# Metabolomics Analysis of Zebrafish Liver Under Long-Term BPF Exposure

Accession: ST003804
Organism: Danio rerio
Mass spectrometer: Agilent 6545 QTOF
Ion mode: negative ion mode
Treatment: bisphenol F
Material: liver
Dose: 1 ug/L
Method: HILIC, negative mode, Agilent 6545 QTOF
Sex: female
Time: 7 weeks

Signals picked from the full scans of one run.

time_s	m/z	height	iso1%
149	537.2	4.3e2	-
150	232.9	4.3e2	-
153	188.1	3.8e2	-
153	174.0	3.3e2	-
154	189.0	4.0e2	-
155	126.9	4.3e2	-
156	966.0	2.9e2	-
157	93.0	3.2e2	-
159	147.0	3.5e2	-
160	272.9	4.3e2	-
161	256.2	3.7e2	-
161	254.0	3.0e2	-
166	236.0	3.6e2	-
169	312.1	3.0e2	-
170	221.1	3.0e2	-
171	256.2	3.1e2	-
173	71.0	3.5e2	-
175	105.9	3.7e2	-
176	144.0	4.3e2	-
176	340.0	4.1e2	-
176	222.0	3.7e2	-
177	101.1	3.7e2	-
182	101.0	3.7e2	-
182	85.0	3.3e2	-
182	232.9	2.9e2	-
184	238.1	2.6e2	-
185	208.9	4.2e2	-
186	183.0	3.2e2	-
189	384.0	4.3e2	-
189	85.0	2.7e2	-
191	279.0	4.5e2	-
191	454.1	3.9e2	-
192	101.0	4.1e2	-
193	212.0	4.0e2	-
194	256.2	3.5e2	-
194	284.3	3.5e2	-
196	305.0	2.7e2	-
196	167.1	2.5e2	-
200	297.2	4.1e2	-
200	400.1	3.8e2	-
202	85.0	3.4e2	-
204	173.0	2.7e2	-
205	256.2	2.8e2	-
207	250.1	4.3e2	-
208	389.1	3.9e2	-
208	204.0	3.4e2	-
212	101.0	3.3e2	-
213	147.0	4.1e2	-
213	215.1	3.0e2	-
214	93.0	2.8e2	-
216	143.1	4.1e2	-
216	216.1	3.6e2	-
218	256.2	2.9e2	-
219	80.0	2.8e2	-
221	87.0	3.8e2	-
225	154.1	4.3e2	-
225	87.0	4.1e2	-
225	351.1	3.5e2	-
225	81.0	3.3e2	-
227	101.0	3.6e2	-
228	71.0	4.2e2	-
230	189.0	3.7e2	-
230	383.0	3.0e2	-
231	408.1	3.0e2	-
232	184.1	3.6e2	-
233	215.1	3.5e2	-
233	338.1	3.3e2	-
235	190.0	4.4e2	-
239	143.1	4.0e2	-
239	966.0	2.5e2	-
240	256.1	2.5e2	-
243	125.9	3.2e2	-
247	87.0	4.0e2	-
249	111.0	2.8e2	-
253	188.1	4.2e2	-
254	87.0	3.1e2	-
259	446.1	3.2e2	-
262	537.7	4.0e2	-
264	131.1	2.9e2	-
266	336.9	3.4e2	-
270	328.0	2.8e2	-
271	182.1	3.1e2	-
272	141.0	3.6e2	-
276	136.0	3.2e2	-
277	174.0	3.9e2	-
278	184.1	4.4e2	-
278	157.1	3.5e2	-
278	105.9	3.2e2	-
278	102.1	4.2e2	-
278	115.1	4.1e2	-
278	306.1	4.1e2	-
278	140.1	2.6e2	-
279	154.9	4.3e2	-
279	87.0	3.4e2	-
279	101.0	2.9e2	-
283	169.9	3.7e2	-
283	304.7	3.6e2	-
284	300.0	4.2e2	-
284	306.7	2.7e2	-
286	89.0	3.5e2	-
287	87.0	4.0e2	-
290	101.1	3.2e2	-
292	293.2	3.9e2	-
293	87.0	3.5e2	-
298	111.0	3.7e2	-
298	212.0	2.8e2	-
298	256.1	2.6e2	-
299	165.0	3.6e2	-
299	92.9	3.6e2	-
300	175.1	4.2e2	-
300	292.1	4.0e2	-
301	330.9	2.5e2	-
302	81.0	3.4e2	-
302	217.0	3.3e2	-
303	255.8	3.5e2	-
305	288.9	3.3e2	-
305	143.0	2.5e2	-
307	163.0	3.2e2	-
307	312.0	3.2e2	-
308	309.0	3.7e2	-
309	167.0	3.3e2	-
310	152.0	3.1e2	-
312	293.1	3.6e2	-
313	143.1	3.4e2	-
313	311.1	2.7e2	-
316	101.0	3.4e2	-
316	310.9	3.1e2	-
317	560.9	4.1e2	-
317	169.1	4.0e2	-
318	157.1	3.7e2	-
319	229.1	3.8e2	-
320	111.0	4.0e2	-
320	273.1	2.9e2	-
321	85.0	3.0e2	-
324	81.0	3.0e2	-
328	317.0	4.4e2	-
328	387.0	2.8e2	-
331	191.1	4.0e2	-
331	293.2	3.9e2	-
331	117.0	2.9e2	-
332	190.0	3.9e2	-
332	130.0	3.0e2	-
334	215.1	4.1e2	-
334	140.1	4.0e2	-
335	278.1	3.9e2	-
335	214.1	3.1e2	-
338	121.0	4.4e2	-
339	97.0	4.3e2	-
339	188.0	4.2e2	-
339	157.1	3.6e2	-
340	486.1	4.0e2	-
340	87.0	3.9e2	-
341	443.1	3.3e2	-
346	455.1	4.0e2	-
347	158.0	3.0e2	-
348	141.0	3.1e2	-
349	344.1	4.1e2	-
350	201.0	3.3e2	-
350	121.0	2.8e2	-
350	81.0	2.5e2	-
351	293.2	3.5e2	-
351	282.0	2.8e2	-
352	111.0	4.0e2	-
352	105.9	3.2e2	-
352	143.1	3.1e2	-
353	169.1	3.1e2	-
354	229.0	3.2e2	-
354	140.1	2.7e2	-
355	95.0	4.1e2	-
357	220.0	3.5e2	-
359	292.0	3.6e2	-
360	85.0	3.7e2	-
361	157.1	3.3e2	-
366	115.1	4.3e2	-
370	256.1	4.2e2	-
371	374.0	2.8e2	-
372	501.0	3.5e2	-
373	999.1	4.2e2	-
373	112.0	3.4e2	-
381	404.1	4.5e2	-
381	155.0	2.9e2	-
382	196.0	3.2e2	-
384	165.0	3.8e2	-
384	560.9	2.7e2	-
387	103.0	3.6e2	-
387	125.0	3.4e2	-
388	187.0	3.4e2	-
391	277.1	4.5e2	-
393	159.0	4.2e2	-
393	171.0	4.0e2	-
393	85.0	3.0e2	-
394	267.1	3.4e2	-
395	105.9	3.0e2	-
397	293.2	4.0e2	-
397	101.0	3.2e2	-
398	232.9	3.9e2	-
398	281.1	2.7e2	-
399	221.1	4.3e2	-
399	551.1	3.7e2	-
399	377.1	3.4e2	-
400	157.1	2.8e2	-
402	143.1	3.7e2	-
403	121.0	3.3e2	-
405	157.1	2.8e2	-
407	188.1	4.4e2	-
407	101.1	2.7e2	-
408	272.1	4.4e2	-
412	969.2	3.8e2	-
416	143.1	2.8e2	-
418	173.0	4.3e2	-
418	115.1	2.6e2	-
423	105.9	3.2e2	-
424	115.1	3.0e2	-
433	129.0	3.5e2	-
433	157.1	2.8e2	-
435	173.0	4.1e2	-
436	675.2	4.1e2	-
436	191.0	3.5e2	-
437	827.2	3.6e2	-
437	105.9	3.5e2	-
438	83.0	3.9e2	-
440	240.0	4.5e2	-
441	166.1	3.8e2	-
447	383.1	4.5e2	-
447	549.2	3.2e2	-
454	222.0	3.9e2	-
457	174.9	4.3e2	-
457	275.0	4.3e2	-
457	331.9	3.3e2	-
457	176.9	2.9e2	-
458	305.0	3.1e2	-
459	87.0	2.8e2	-
464	254.9	3.7e2	-
466	101.1	2.6e2	-
470	445.1	4.1e2	-
473	143.1	3.2e2	-
479	306.1	2.9e2	-
481	263.0	4.0e2	-
482	554.1	3.6e2	-
485	337.0	4.2e2	-
486	143.9	3.3e2	-
490	85.0	4.4e2	-
490	129.0	3.9e2	-
492	339.9	3.2e2	-
493	143.1	2.6e2	-
494	96.0	3.6e2	-
499	588.1	3.7e2	-
499	166.1	3.0e2	-
503	81.0	2.9e2	-
513	292.8	4.2e2	-
513	436.8	3.3e2	-
513	276.9	2.9e2	-
514	320.8	3.3e2	-
533	97.0	4.0e2	-
534	339.9	2.5e2	-
538	97.0	3.6e2	-
541	81.0	3.3e2	-
543	115.1	3.7e2	-
548	293.2	3.3e2	-
548	166.1	3.0e2	-
566	157.1	3.2e2	-
572	145.0	3.2e2	-
573	97.0	4.2e2	-
573	191.0	4.2e2	-
574	166.1	2.8e2	-
583	81.0	3.0e2	-
584	97.0	3.8e2	-
584	143.1	2.7e2	-
593	97.0	3.7e2	-
597	238.9	3.2e2	-
602	143.1	2.8e2	-
602	85.0	2.8e2	-
612	97.0	4.5e2	-
617	121.0	3.0e2	-
618	339.9	3.6e2	-
641	157.1	3.2e2	-
648	560.9	2.8e2	-
651	97.0	4.1e2	-
664	191.0	3.3e2	-
664	143.1	2.7e2	-
665	339.9	3.5e2	-
672	116.9	3.0e2	-
681	560.9	2.9e2	-
688	157.0	2.8e2	-
689	81.0	2.5e2	-
693	97.0	4.3e2	-
701	97.0	4.0e2	-
702	116.9	2.6e2	-
704	293.2	4.1e2	-
706	194.9	2.6e2	-
706	85.0	2.5e2	-
706	560.9	2.5e2	-
714	97.0	3.6e2	-
714	339.9	3.2e2	-
717	560.9	2.4e2	-
719	115.1	2.6e2	-
730	339.9	2.8e2	-
745	115.1	3.5e2	-
752	157.1	2.7e2	-
764	115.1	2.7e2	-
770	560.9	2.6e2	-
774	81.0	2.7e2	-
778	194.9	2.4e2	-
784	81.0	2.6e2	-
803	81.0	3.1e2	-
828	115.1	2.6e2	-
848	115.1	3.0e2	-
862	293.2	3.2e2	-
880	337.9	2.6e2	-
880	97.0	2.5e2	-
900	123.9	2.6e2	-
925	97.0	3.9e2	-
937	97.0	2.6e2	-
960	96.0	4.4e2	-
969	415.0	2.8e2	-
970	325.0	2.8e2	-
973	179.0	3.2e2	-
973	265.0	2.8e2	-
976	196.0	3.7e2	-
977	491.0	2.9e2	-
977	325.0	2.8e2	-
983	183.0	3.2e2	-
986	85.0	3.4e2	-
993	325.0	3.1e2	-
995	265.0	2.9e2	-
1000	85.0	3.1e2	-
1010	103.0	3.3e2	-
1016	196.0	3.6e2	-
1023	491.0	3.2e2	-
1023	103.0	2.9e2	-
1030	85.0	3.0e2	-
1031	957.0	2.5e2	-
1038	325.0	2.7e2	-
1048	265.0	2.7e2	-
1050	85.0	2.9e2	-
1052	281.0	3.3e2	-
1076	281.0	2.9e2	-
1077	325.0	3.0e2	-
1082	246.0	2.8e2	-
1085	196.0	2.8e2	-
1089	95.0	2.6e2	-
1091	85.0	3.1e2	-
1108	281.0	4.0e2	-
1108	491.0	2.9e2	-
1109	196.0	3.0e2	-
1116	957.0	2.4e2	-
1123	103.0	3.3e2	-
1129	246.0	2.7e2	-
1137	85.0	4.0e2	-
1140	325.0	2.9e2	-
1149	246.0	2.7e2	-
1155	957.0	2.4e2	-
1163	196.0	2.6e2	-
1169	265.0	2.8e2	-
1183	246.0	3.0e2	-
1184	281.0	4.1e2	-
1184	103.0	4.1e2	-
1186	325.0	2.5e2	-
1187	415.0	2.4e2	-
1188	984.0	3.9e2	-
1195	491.0	2.6e2	-
1197	196.0	3.3e2	-
1198	957.0	2.4e2	-
1205	491.0	3.1e2	-
1208	281.0	3.7e2	-
1208	85.0	3.3e2	-
1209	325.0	3.2e2	-
1212	95.0	2.6e2	-
1213	246.0	3.1e2	-
1224	95.0	2.7e2	-
1244	196.0	2.7e2	-
1245	95.0	3.1e2	-
1247	265.0	2.7e2	-
1250	246.0	2.8e2	-
1254	491.0	2.8e2	-
1260	265.0	3.0e2	-
1280	103.0	3.5e2	-
1282	95.0	3.1e2	-
1289	957.0	2.6e2	-
1295	246.0	3.0e2	-
1296	281.0	2.9e2	-
1309	85.0	3.6e2	-
1314	325.0	2.4e2	-
1316	957.0	2.7e2	-
1325	103.0	3.7e2	-
1334	246.0	2.5e2	-
1335	281.0	3.8e2	-
1338	325.0	2.9e2	-
1347	103.0	2.6e2	-
1350	95.0	2.4e2	-
1354	246.0	3.1e2	-
1354	325.0	2.8e2	-
1364	103.0	3.3e2	-
1365	196.0	3.8e2	-
1366	491.0	2.7e2	-
1368	281.0	3.1e2	-
1375	325.0	2.8e2	-
1379	196.0	3.1e2	-
1390	85.0	2.8e2	-
1390	196.0	2.7e2	-
1393	325.0	2.4e2	-
1395	281.0	3.1e2	-
1399	103.0	4.0e2	-
1404	196.0	3.1e2	-
1406	95.0	3.2e2	-
1408	85.0	3.0e2	-
1415	103.0	3.0e2	-
1425	246.0	2.4e2	-
1428	281.0	3.3e2	-
1429	495.0	2.7e2	-
